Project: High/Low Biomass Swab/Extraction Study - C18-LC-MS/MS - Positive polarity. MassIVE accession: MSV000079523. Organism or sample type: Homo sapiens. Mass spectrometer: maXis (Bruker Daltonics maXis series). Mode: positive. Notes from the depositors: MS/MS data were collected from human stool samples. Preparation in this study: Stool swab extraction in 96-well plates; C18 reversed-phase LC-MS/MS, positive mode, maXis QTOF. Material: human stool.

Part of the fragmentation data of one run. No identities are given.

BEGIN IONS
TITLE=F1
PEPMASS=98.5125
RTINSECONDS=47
79.0190 100
87.0040 90
75.0862 19
END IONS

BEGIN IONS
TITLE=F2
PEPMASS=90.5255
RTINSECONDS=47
88.0247 100
79.0150 96
87.0097 61
88.0850 14
END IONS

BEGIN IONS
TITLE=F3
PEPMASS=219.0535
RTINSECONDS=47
219.0563 100
129.0233 28
147.0359 28
187.0679 27
154.0712 27
193.0426 25
157.0877 25
198.0581 25
108.9936 24
194.0300 24
177.0542 23
216.0633 23
105.0361 23
148.0393 22
END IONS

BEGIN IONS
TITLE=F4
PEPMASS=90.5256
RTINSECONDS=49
88.0241 100
85.5214 73
76.5126 62
88.5222 44
79.0162 40
90.5219 27
END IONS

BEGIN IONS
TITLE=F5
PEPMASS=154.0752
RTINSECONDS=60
154.0736 100
136.1066 97
145.0206 43
137.0222 41
87.0302 37
125.0583 33
140.0582 33
147.0396 33
95.0520 32
138.0256 32
105.0385 31
135.9453 29
142.9554 28
123.0494 28
END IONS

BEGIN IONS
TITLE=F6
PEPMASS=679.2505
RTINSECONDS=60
365.1356 100
337.1014 40
366.1461 19
547.5435 12
476.5091 11
211.2075 11
488.1015 10
337.1744 10
453.0226 10
531.0746 10
510.0639 9
347.1034 9
489.1255 9
394.9212 9
END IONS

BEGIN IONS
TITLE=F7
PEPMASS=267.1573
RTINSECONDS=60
267.1564 100
245.0439 39
229.0442 37
237.1608 34
205.1264 29
186.0710 27
228.1484 25
249.1499 25
163.0744 24
257.0782 24
209.1438 24
227.0057 24
123.0866 24
154.0797 23
END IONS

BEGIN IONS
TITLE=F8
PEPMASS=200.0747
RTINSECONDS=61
200.0739 100
181.0662 51
91.0534 50
181.1258 50
179.0854 46
155.0177 44
120.0696 38
140.0470 36
142.0890 36
187.0296 36
99.0482 35
165.0940 34
183.0711 34
155.0783 33
END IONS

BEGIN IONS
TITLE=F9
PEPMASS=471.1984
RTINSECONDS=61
337.1039 100
261.1073 95
233.0802 42
338.1047 30
298.0573 18
217.0903 18
304.0979 18
332.1153 17
319.0921 15
373.1399 15
427.1084 15
353.1674 14
396.3805 14
262.1295 14
END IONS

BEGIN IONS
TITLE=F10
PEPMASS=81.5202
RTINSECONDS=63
79.0171 100
END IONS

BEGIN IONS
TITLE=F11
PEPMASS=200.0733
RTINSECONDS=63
200.0768 100
91.0538 73
155.0159 73
155.0743 67
184.7958 62
137.0939 61
117.9354 59
76.0454 58
133.0103 58
163.0109 58
140.0491 56
143.1074 51
158.9670 51
165.0480 51
END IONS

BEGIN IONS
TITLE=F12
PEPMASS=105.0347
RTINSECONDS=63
105.0355 100
88.0253 62
95.0508 59
93.4026 22
92.6528 10
END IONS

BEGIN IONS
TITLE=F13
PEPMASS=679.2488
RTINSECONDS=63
365.1353 100
337.1068 74
366.1395 43
338.1048 25
367.1464 20
158.0760 12
531.0743 12
532.5920 12
563.1259 11
211.8812 11
533.5651 11
367.2031 10
364.2450 10
387.3636 10
END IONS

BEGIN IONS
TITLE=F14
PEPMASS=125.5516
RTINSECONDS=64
84.9592 100
93.0494 51
112.0325 50
102.9725 49
106.9895 48
107.0856 37
97.0637 33
END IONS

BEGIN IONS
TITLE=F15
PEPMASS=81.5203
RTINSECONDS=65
79.0184 100
END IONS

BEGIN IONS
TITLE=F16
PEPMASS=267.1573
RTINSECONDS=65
267.1570 100
135.0995 45
141.1308 38
139.0436 36
227.0087 36
188.0973 36
187.0187 34
180.0990 34
249.0199 34
167.0853 33
179.0706 32
234.7481 32
209.1236 31
153.0596 31
END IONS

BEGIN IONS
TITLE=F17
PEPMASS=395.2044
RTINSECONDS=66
261.1090 100
233.0786 28
234.0770 17
157.0793 15
262.1103 12
184.0264 12
377.3301 12
383.1571 12
202.0315 11
253.0614 11
262.1492 11
311.1206 11
219.0957 10
282.0162 10
END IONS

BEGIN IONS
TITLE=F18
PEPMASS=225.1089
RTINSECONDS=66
225.1109 100
209.1579 36
186.0981 26
183.1159 24
160.0571 23
209.1150 22
212.0955 22
204.0628 22
154.0750 21
207.0680 21
178.0716 20
157.0830 20
161.0597 19
175.0783 18
END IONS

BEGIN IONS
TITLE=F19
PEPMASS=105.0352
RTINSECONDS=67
105.0334 100
90.0213 41
95.0470 28
79.0197 21
78.1104 3
END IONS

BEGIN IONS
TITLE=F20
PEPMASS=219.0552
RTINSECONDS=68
219.0544 100
105.0340 88
154.0762 88
191.0584 87
173.0496 72
183.1009 53
207.0273 48
160.9909 42
179.0121 38
216.0897 38
200.0573 37
195.1173 37
204.0628 37
166.0588 36
END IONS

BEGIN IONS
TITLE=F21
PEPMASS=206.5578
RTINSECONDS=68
105.0339 100
106.0375 96
99.0819 68
187.0541 66
145.0724 64
93.0686 63
140.0535 62
112.9914 58
186.0738 58
148.0612 54
197.0239 53
176.0953 50
174.0303 48
182.9922 47
END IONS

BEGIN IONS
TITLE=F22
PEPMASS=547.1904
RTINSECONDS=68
337.1045 100
388.1704 21
429.2849 21
497.0280 20
366.1335 19
182.0574 19
331.9016 17
339.1368 17
353.0852 17
387.0822 17
408.0472 17
328.0913 17
499.1267 17
249.0105 16
END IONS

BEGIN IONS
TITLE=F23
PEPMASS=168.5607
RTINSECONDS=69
141.0542 100
151.0757 95
139.0249 71
166.0585 70
140.9821 64
144.9951 59
145.0669 57
159.0651 55
112.0852 53
152.9490 53
97.0598 51
139.9816 51
135.1052 51
121.9681 50
END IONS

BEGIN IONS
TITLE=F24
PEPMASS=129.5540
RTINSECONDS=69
113.0610 100
101.0579 89
105.0386 80
111.0875 73
127.0518 72
109.0372 66
117.0443 56
111.0430 53
123.0816 52
126.0528 48
124.9881 42
112.9688 39
118.0499 37
118.0347 32
END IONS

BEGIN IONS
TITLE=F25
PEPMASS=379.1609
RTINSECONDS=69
219.0534 100
237.0641 42
333.1646 37
272.1099 29
258.0927 27
185.0959 27
227.9441 26
166.9975 25
292.1419 25
234.0418 24
245.0708 24
109.0642 24
176.9960 23
143.1095 23
END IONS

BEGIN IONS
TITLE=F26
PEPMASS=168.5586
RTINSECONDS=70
145.0022 100
157.1077 100
126.0394 99
111.0435 87
145.0190 84
147.0685 83
134.0441 82
158.0636 82
144.9578 79
151.0737 76
121.9746 75
143.9626 72
111.0833 71
154.9421 71
END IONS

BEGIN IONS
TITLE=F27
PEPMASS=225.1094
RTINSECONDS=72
225.1069 100
179.0679 75
195.0533 49
180.0429 48
109.0414 45
107.0060 43
182.1298 43
181.9367 42
113.0957 41
141.9658 40
200.9731 40
183.0997 39
184.0965 37
154.0673 36
END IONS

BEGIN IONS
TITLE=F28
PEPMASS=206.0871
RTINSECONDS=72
105.0319 100
206.0835 99
154.0747 73
199.0667 67
195.0506 60
177.0013 50
194.0771 50
191.0629 49
193.0656 46
183.0997 43
128.8766 42
169.0877 41
138.0490 40
155.0733 40
END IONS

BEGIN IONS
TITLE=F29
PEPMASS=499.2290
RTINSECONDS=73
365.1352 100
261.1097 54
337.1045 45
338.1115 30
339.0583 22
217.0663 20
421.0775 17
341.0699 15
355.2815 15
425.1261 15
149.0620 15
155.0312 15
185.0797 15
381.0467 14
END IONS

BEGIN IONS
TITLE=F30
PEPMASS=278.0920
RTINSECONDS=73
219.0524 100
259.0775 70
135.1005 67
268.0692 61
153.0965 57
249.0707 57
95.0954 53
159.0776 53
223.0509 53
237.1638 53
191.0591 51
266.0879 51
133.9751 50
222.0751 50
END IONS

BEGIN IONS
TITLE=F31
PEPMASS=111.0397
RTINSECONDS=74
87.0032 100
99.0135 83
88.0197 71
107.9005 68
97.0285 49
99.8671 39
99.0680 23
106.0293 22
END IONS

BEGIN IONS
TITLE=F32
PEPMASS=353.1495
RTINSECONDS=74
351.2114 100
219.0587 96
157.0868 80
152.1338 68
265.1126 67
233.0758 66
333.1949 61
313.0595 60
199.1004 58
195.0923 55
225.9944 55
129.0324 54
160.9923 53
266.1398 53
END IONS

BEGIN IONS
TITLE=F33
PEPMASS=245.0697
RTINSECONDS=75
217.0729 100
175.0809 75
167.0834 74
179.0058 73
199.0603 70
129.0188 52
105.0336 50
183.0297 45
186.0926 43
144.9950 42
97.0284 41
233.0210 41
110.1069 38
158.9948 38
END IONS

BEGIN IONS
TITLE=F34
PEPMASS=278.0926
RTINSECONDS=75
149.0225 100
191.0631 68
219.0502 64
128.0226 50
153.0325 48
103.1057 47
255.0420 46
192.0605 43
194.0854 43
127.0728 42
248.0826 42
199.1144 42
237.0597 42
209.0718 41
END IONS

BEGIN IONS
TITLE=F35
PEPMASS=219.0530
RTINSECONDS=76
209.0663 100
210.0911 81
219.0519 70
183.1032 65
154.0732 53
215.0240 43
93.0686 40
191.0582 40
84.0461 39
125.0614 39
105.0321 38
187.9496 38
216.0632 37
202.1190 36
END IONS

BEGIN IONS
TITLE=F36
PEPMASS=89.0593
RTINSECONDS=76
88.0212 100
89.0561 41
END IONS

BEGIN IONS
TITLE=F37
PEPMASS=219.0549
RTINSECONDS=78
219.0539 100
105.0366 96
191.0576 72
210.0875 59
141.0904 56
209.0714 47
191.0249 45
185.0777 37
167.0900 37
183.1063 37
154.0758 36
197.0186 34
159.0855 32
196.0653 32
END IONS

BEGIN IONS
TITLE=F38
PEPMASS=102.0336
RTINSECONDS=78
88.0231 100
79.0168 96
97.0272 54
100.0323 33
81.0133 30
78.9031 24
98.8662 22
END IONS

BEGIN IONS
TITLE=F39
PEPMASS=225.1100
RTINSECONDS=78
225.1109 100
198.1000 37
163.0744 35
90.0533 33
167.0833 32
206.0683 32
137.1324 31
154.0712 31
97.9668 31
166.0777 30
215.1203 30
139.0201 29
143.1075 29
155.0560 29
END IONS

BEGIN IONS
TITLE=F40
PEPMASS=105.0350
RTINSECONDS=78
105.0358 100
100.9968 31
90.0212 31
77.0352 28
88.0215 24
94.9578 23
86.9597 19
END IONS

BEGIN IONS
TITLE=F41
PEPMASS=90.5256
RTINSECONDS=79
88.0241 100
79.0188 76
88.0570 5
END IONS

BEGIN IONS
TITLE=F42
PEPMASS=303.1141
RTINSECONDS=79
137.0617 100
303.1136 94
217.0742 63
284.1270 54
151.1178 43
237.0942 43
153.0287 43
227.0806 41
189.0498 41
213.1160 38
151.0396 35
275.0880 35
157.0878 35
112.0810 34
END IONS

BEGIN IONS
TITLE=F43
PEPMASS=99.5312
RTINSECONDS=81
79.0197 100
97.0284 61
88.0241 41
88.0514 29
87.0468 12
END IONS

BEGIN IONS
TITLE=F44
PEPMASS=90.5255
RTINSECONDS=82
88.0234 100
79.0179 66
87.0023 47
END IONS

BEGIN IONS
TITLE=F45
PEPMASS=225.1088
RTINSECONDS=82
225.1076 100
167.0834 63
165.0761 59
154.0821 58
97.9924 56
125.0570 54
141.9539 54
197.0604 53
121.0607 52
207.0271 52
209.1609 52
121.0979 51
147.1167 51
157.0852 51
END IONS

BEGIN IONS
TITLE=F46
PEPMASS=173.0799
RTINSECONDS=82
155.1114 100
150.0157 99
127.0727 84
152.0601 69
95.0865 65
122.0383 61
93.0839 57
142.0345 51
113.0914 50
123.0154 50
110.9744 50
153.0694 50
148.8144 49
110.1048 47
END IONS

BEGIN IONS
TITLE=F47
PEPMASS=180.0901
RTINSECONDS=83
125.0948 100
171.0869 97
157.0501 77
132.1701 76
155.0287 72
114.0428 68
159.0499 66
166.0534 65
174.0354 65
177.9415 65
110.0068 63
178.0609 63
169.0606 62
84.9596 60
END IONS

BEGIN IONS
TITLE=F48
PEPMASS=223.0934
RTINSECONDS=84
223.0952 100
153.1013 28
182.0653 24
174.9993 22
145.0237 21
178.1351 20
215.0532 19
154.0746 18
181.0714 17
205.0778 17
115.0961 17
213.0113 17
183.0969 16
164.0838 16
END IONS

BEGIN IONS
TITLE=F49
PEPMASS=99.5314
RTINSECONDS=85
79.0211 100
97.0255 44
88.0178 9
END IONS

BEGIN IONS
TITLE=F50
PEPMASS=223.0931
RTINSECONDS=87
223.0937 100
105.0362 80
183.0942 62
162.9702 53
192.0741 47
185.0471 45
205.0493 45
165.0913 44
165.0504 42
192.0383 42
213.0780 42
144.0628 42
159.9652 41
167.0822 41
END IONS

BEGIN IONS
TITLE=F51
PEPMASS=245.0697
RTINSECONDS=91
167.0821 100
180.0916 100
172.0946 82
217.0704 71
230.0772 66
199.0656 65
143.0456 59
183.0646 58
239.0658 57
223.1429 54
200.0711 52
97.1028 51
144.0604 51
204.0285 50
END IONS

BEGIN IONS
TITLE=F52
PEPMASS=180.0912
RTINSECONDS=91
157.0578 100
171.0882 91
168.0910 58
125.0997 57
144.0008 56
159.0787 55
172.0712 54
148.0610 51
127.0032 50
173.0467 50
173.0819 50
113.0576 48
115.0002 48
116.9335 47
END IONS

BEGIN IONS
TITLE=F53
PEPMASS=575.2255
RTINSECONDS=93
261.1069 100
337.1051 98
365.1330 67
338.1074 48
233.0814 25
434.0827 24
234.8791 17
268.0601 17
133.1021 16
372.9326 16
393.1058 16
433.1699 16
339.1074 15
239.0444 15
END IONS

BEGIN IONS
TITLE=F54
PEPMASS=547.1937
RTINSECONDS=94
337.1039 100
338.1170 58
337.1634 32
233.0781 30
201.0464 22
294.9898 21
163.0744 21
502.9762 21
279.8835 21
155.0659 20
279.0426 19
399.1562 19
461.1154 18
207.0301 18
END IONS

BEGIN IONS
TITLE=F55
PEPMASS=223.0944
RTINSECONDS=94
223.0934 100
158.0811 24
151.0395 23
207.1445 23
198.1420 22
163.1125 20
141.9587 19
214.0806 19
213.1043 18
176.1137 17
179.0838 17
143.1075 16
139.0482 16
147.0299 16
END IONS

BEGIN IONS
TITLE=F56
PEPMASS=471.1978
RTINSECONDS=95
337.1088 100
261.1102 81
233.0749 58
338.1113 38
116.9443 37
433.0829 34
433.2525 34
261.0622 31
231.0253 30
181.0527 29
390.1156 28
107.0841 26
191.0149 26
333.9257 26
END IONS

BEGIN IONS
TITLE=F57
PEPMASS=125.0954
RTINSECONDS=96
125.0990 100
84.9579 93
107.0821 64
79.0533 53
81.0313 48
105.0692 37
120.0326 35
77.0736 33
97.0676 28
86.9912 23
END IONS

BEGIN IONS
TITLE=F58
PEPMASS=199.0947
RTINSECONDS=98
199.0950 100
91.0529 83
155.0731 72
180.1071 59
105.0322 57
127.0124 49
155.0180 48
196.1268 43
111.0458 41
183.1321 41
167.0318 38
181.0873 38
154.9645 38
187.0542 38
END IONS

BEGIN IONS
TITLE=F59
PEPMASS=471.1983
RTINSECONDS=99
233.0797 100
261.1084 86
337.1048 51
413.1110 33
200.0469 31
241.1007 31
311.0961 31
234.0845 30
351.1265 30
413.2201 29
105.0333 28
335.9488 27
364.1237 27
453.0607 25
END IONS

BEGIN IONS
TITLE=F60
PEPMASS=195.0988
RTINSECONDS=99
195.0987 100
185.0662 65
133.0869 57
178.0875 56
105.0325 53
129.0347 52
114.9661 50
127.0504 50
152.0332 49
166.0739 49
170.9859 48
134.9596 47
143.1052 47
151.0493 47
END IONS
